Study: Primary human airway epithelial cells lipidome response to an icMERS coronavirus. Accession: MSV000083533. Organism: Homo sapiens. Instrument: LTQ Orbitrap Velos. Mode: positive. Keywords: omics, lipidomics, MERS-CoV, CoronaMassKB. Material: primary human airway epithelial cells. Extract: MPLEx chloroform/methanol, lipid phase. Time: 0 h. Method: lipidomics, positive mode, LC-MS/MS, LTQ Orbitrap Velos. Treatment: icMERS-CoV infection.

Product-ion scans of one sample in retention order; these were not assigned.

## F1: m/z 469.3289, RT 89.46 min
data:
  - mz: 460.991
    intensity: 14
  - mz: 452.442
    intensity: 35
  - mz: 451.381
    intensity: 59
  - mz: 438.675
    intensity: 5
  - mz: 433.442
    intensity: 6
  - mz: 411.287
    intensity: 8
  - mz: 410.177
    intensity: 9
  - mz: 409.294
    intensity: 31
  - mz: 408.288
    intensity: 8
  - mz: 395.359
    intensity: 5
  - mz: 385.138
    intensity: 7
  - mz: 367.358
    intensity: 6
  - mz: 365.954
    intensity: 4
  - mz: 337.218
    intensity: 5
  - mz: 330.265
    intensity: 8
  - mz: 329.174
    intensity: 100
  - mz: 171.073
    intensity: 5

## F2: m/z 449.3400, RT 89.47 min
data:
  - mz: 430.929
    intensity: 56
  - mz: 413.470
    intensity: 15
  - mz: 407.266
    intensity: 28
  - mz: 406.439
    intensity: 12
  - mz: 405.336
    intensity: 32
  - mz: 391.375
    intensity: 19
  - mz: 390.072
    intensity: 32
  - mz: 389.288
    intensity: 96
  - mz: 331.387
    intensity: 12
  - mz: 309.316
    intensity: 39
  - mz: 308.358
    intensity: 28
  - mz: 304.222
    intensity: 10
  - mz: 291.220
    intensity: 100
  - mz: 290.225
    intensity: 81
  - mz: 289.089
    intensity: 39
  - mz: 143.109
    intensity: 17
  - mz: 142.119
    intensity: 79
  - mz: 141.054
    intensity: 54

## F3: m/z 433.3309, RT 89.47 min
data:
  - mz: 210.950
    intensity: 20
  - mz: 208.952
    intensity: 14
  - mz: 154.119
    intensity: 4
  - mz: 149.023
    intensity: 7
  - mz: 98.984
    intensity: 100

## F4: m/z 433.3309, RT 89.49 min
data:
  - mz: 416.276
    intensity: 47
  - mz: 415.390
    intensity: 66
  - mz: 375.346
    intensity: 16
  - mz: 374.356
    intensity: 12
  - mz: 373.308
    intensity: 19
  - mz: 322.959
    intensity: 56
  - mz: 320.998
    intensity: 100
  - mz: 319.076
    intensity: 14
  - mz: 307.283
    intensity: 14
  - mz: 293.243
    intensity: 16
  - mz: 289.074
    intensity: 72
  - mz: 275.125
    intensity: 55
  - mz: 154.131
    intensity: 13
  - mz: 149.168
    intensity: 25
  - mz: 141.183
    intensity: 37
  - mz: 127.079
    intensity: 31
  - mz: 99.108
    intensity: 17
  - mz: 85.119
    intensity: 32

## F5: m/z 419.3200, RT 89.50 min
data:
  - mz: 378.850
    intensity: 4
  - mz: 360.838
    intensity: 100
  - mz: 359.836
    intensity: 3
  - mz: 149.023
    intensity: 21
  - mz: 117.070
    intensity: 14

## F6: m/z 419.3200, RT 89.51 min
data:
  - mz: 402.295
    intensity: 14
  - mz: 401.373
    intensity: 48
  - mz: 377.380
    intensity: 8
  - mz: 361.297
    intensity: 8
  - mz: 360.094
    intensity: 8
  - mz: 359.232
    intensity: 15
  - mz: 345.223
    intensity: 9
  - mz: 318.216
    intensity: 4
  - mz: 297.143
    intensity: 28
  - mz: 293.200
    intensity: 35
  - mz: 289.235
    intensity: 4
  - mz: 275.122
    intensity: 100
  - mz: 261.229
    intensity: 5
  - mz: 221.197
    intensity: 11
  - mz: 193.148
    intensity: 5
  - mz: 148.978
    intensity: 30
  - mz: 127.110
    intensity: 56
  - mz: 117.075
    intensity: 7

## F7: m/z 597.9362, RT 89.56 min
data:
  - mz: 581.494
    intensity: 91
  - mz: 580.461
    intensity: 100
  - mz: 579.493
    intensity: 42
  - mz: 562.546
    intensity: 10
  - mz: 554.439
    intensity: 10
  - mz: 539.385
    intensity: 17
  - mz: 538.386
    intensity: 32
  - mz: 537.538
    intensity: 71
  - mz: 526.281
    intensity: 11
  - mz: 523.621
    intensity: 9
  - mz: 522.210
    intensity: 11
  - mz: 513.149
    intensity: 35
  - mz: 511.850
    intensity: 14
  - mz: 503.383
    intensity: 9
  - mz: 480.397
    intensity: 12
  - mz: 479.528
    intensity: 17
  - mz: 454.323
    intensity: 9
  - mz: 452.330
    intensity: 10

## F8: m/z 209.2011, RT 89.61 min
data:
  - mz: 191.078
    intensity: 100
  - mz: 190.081
    intensity: 7
  - mz: 167.936
    intensity: 4
  - mz: 167.065
    intensity: 48
  - mz: 165.152
    intensity: 3
  - mz: 163.122
    intensity: 6
  - mz: 149.035
    intensity: 85
  - mz: 135.131
    intensity: 3
  - mz: 109.142
    intensity: 4

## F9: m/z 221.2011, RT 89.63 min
data:
  - mz: 204.183
    intensity: 20
  - mz: 203.137
    intensity: 100
  - mz: 193.163
    intensity: 14
  - mz: 180.152
    intensity: 5
  - mz: 179.151
    intensity: 27
  - mz: 178.161
    intensity: 7
  - mz: 175.179
    intensity: 5
  - mz: 164.169
    intensity: 10
  - mz: 163.118
    intensity: 19
  - mz: 162.058
    intensity: 6
  - mz: 161.085
    intensity: 18
  - mz: 149.129
    intensity: 7
  - mz: 137.157
    intensity: 4
  - mz: 119.007
    intensity: 4
  - mz: 109.096
    intensity: 5
  - mz: 99.033
    intensity: 5
  - mz: 97.989
    intensity: 7
  - mz: 95.049
    intensity: 5

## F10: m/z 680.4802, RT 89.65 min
data:
  - mz: 670.844
    intensity: 9
  - mz: 663.515
    intensity: 100
  - mz: 662.542
    intensity: 83
  - mz: 645.242
    intensity: 16
  - mz: 644.289
    intensity: 16
  - mz: 636.448
    intensity: 12
  - mz: 634.743
    intensity: 7
  - mz: 624.496
    intensity: 23
  - mz: 622.224
    intensity: 16
  - mz: 621.247
    intensity: 8
  - mz: 620.359
    intensity: 59
  - mz: 603.802
    intensity: 9
  - mz: 595.658
    intensity: 12
  - mz: 593.757
    intensity: 15
  - mz: 575.640
    intensity: 8
  - mz: 567.318
    intensity: 15
  - mz: 550.494
    intensity: 12
  - mz: 535.754
    intensity: 8

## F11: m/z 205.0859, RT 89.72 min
data:
  - mz: 187.090
    intensity: 55
  - mz: 177.210
    intensity: 25
  - mz: 164.080
    intensity: 8
  - mz: 159.155
    intensity: 6
  - mz: 149.137
    intensity: 100
  - mz: 143.124
    intensity: 5
  - mz: 116.121
    intensity: 7

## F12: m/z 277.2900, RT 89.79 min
data:
  - mz: 259.153
    intensity: 16
  - mz: 235.251
    intensity: 4
  - mz: 217.152
    intensity: 3
  - mz: 146.143
    intensity: 100
  - mz: 132.125
    intensity: 39

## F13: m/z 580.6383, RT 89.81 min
data:
  - mz: 571.639
    intensity: 4
  - mz: 564.499
    intensity: 3
  - mz: 563.661
    intensity: 56
  - mz: 562.657
    intensity: 100
  - mz: 537.680
    intensity: 5
  - mz: 522.391
    intensity: 5
  - mz: 521.359
    intensity: 10
  - mz: 520.346
    intensity: 8
  - mz: 496.176
    intensity: 4
  - mz: 324.388
    intensity: 16
  - mz: 302.232
    intensity: 4
  - mz: 301.167
    intensity: 3
  - mz: 268.266
    intensity: 4

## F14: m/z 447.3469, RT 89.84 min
data:
  - mz: 429.362
    intensity: 4
  - mz: 307.134
    intensity: 33
  - mz: 289.103
    intensity: 100
  - mz: 148.980
    intensity: 4
  - mz: 141.061
    intensity: 64
  - mz: 99.093
    intensity: 15
  - mz: 85.077
    intensity: 22

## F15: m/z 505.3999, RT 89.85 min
data:
  - mz: 497.669
    intensity: 6
  - mz: 496.873
    intensity: 24
  - mz: 488.392
    intensity: 21
  - mz: 487.364
    intensity: 100
  - mz: 469.544
    intensity: 11
  - mz: 463.176
    intensity: 10
  - mz: 461.425
    intensity: 8
  - mz: 458.461
    intensity: 10
  - mz: 447.338
    intensity: 12
  - mz: 446.204
    intensity: 9
  - mz: 445.238
    intensity: 62
  - mz: 420.969
    intensity: 11
  - mz: 417.435
    intensity: 17
  - mz: 389.328
    intensity: 8
  - mz: 379.390
    intensity: 6
  - mz: 355.216
    intensity: 10
  - mz: 283.099
    intensity: 14
  - mz: 281.105
    intensity: 9

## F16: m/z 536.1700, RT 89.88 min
data:
  - mz: 503.107
    intensity: 8
  - mz: 476.869
    intensity: 50
  - mz: 451.862
    intensity: 6
  - mz: 417.856
    intensity: 25
  - mz: 415.036
    intensity: 54
  - mz: 359.028
    intensity: 17
  - mz: 358.843
    intensity: 6
  - mz: 344.976
    intensity: 13
  - mz: 341.017
    intensity: 8
  - mz: 322.914
    intensity: 4
  - mz: 320.919
    intensity: 9
  - mz: 299.061
    intensity: 100
  - mz: 281.051
    intensity: 57
  - mz: 239.095
    intensity: 6
  - mz: 223.063
    intensity: 10
  - mz: 221.084
    intensity: 10
  - mz: 167.055
    intensity: 13
  - mz: 149.045
    intensity: 43

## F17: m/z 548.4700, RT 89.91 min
data:
  - mz: 531.481
    intensity: 84
  - mz: 530.447
    intensity: 100
  - mz: 520.569
    intensity: 7
  - mz: 504.174
    intensity: 11
  - mz: 490.079
    intensity: 27
  - mz: 489.133
    intensity: 15
  - mz: 488.286
    intensity: 37
  - mz: 486.229
    intensity: 7
  - mz: 475.396
    intensity: 45
  - mz: 473.346
    intensity: 6
  - mz: 472.183
    intensity: 8
  - mz: 471.367
    intensity: 10
  - mz: 463.471
    intensity: 11
  - mz: 448.671
    intensity: 6
  - mz: 432.259
    intensity: 7
  - mz: 418.351
    intensity: 12
  - mz: 405.301
    intensity: 7
  - mz: 361.430
    intensity: 6

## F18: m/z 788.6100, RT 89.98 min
data:
  - mz: 771.697
    intensity: 6
  - mz: 770.806
    intensity: 13
  - mz: 745.711
    intensity: 3
  - mz: 728.113
    intensity: 3
  - mz: 603.597
    intensity: 35
  - mz: 506.463
    intensity: 4
  - mz: 185.047
    intensity: 4
  - mz: 184.061
    intensity: 100

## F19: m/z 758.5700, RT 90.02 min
data:
  - mz: 741.781
    intensity: 5
  - mz: 740.848
    intensity: 19
  - mz: 740.106
    intensity: 5
  - mz: 699.749
    intensity: 6
  - mz: 698.782
    intensity: 5
  - mz: 617.667
    intensity: 7
  - mz: 504.277
    intensity: 6
  - mz: 503.184
    intensity: 46
  - mz: 429.154
    intensity: 21
  - mz: 392.329
    intensity: 7
  - mz: 355.150
    intensity: 6
  - mz: 341.086
    intensity: 8
  - mz: 282.077
    intensity: 3
  - mz: 281.036
    intensity: 48
  - mz: 184.023
    intensity: 100

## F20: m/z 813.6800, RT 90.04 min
data:
  - mz: 796.873
    intensity: 6
  - mz: 795.823
    intensity: 47
  - mz: 771.475
    intensity: 3
  - mz: 769.828
    intensity: 3
  - mz: 755.700
    intensity: 8
  - mz: 754.697
    intensity: 7
  - mz: 753.423
    intensity: 7
  - mz: 751.676
    intensity: 4
  - mz: 728.626
    intensity: 14
  - mz: 726.656
    intensity: 13
  - mz: 725.772
    intensity: 4
  - mz: 715.849
    intensity: 6
  - mz: 707.773
    intensity: 4
  - mz: 683.371
    intensity: 4
  - mz: 628.675
    intensity: 9
  - mz: 606.649
    intensity: 12
  - mz: 208.009
    intensity: 13
  - mz: 184.013
    intensity: 100
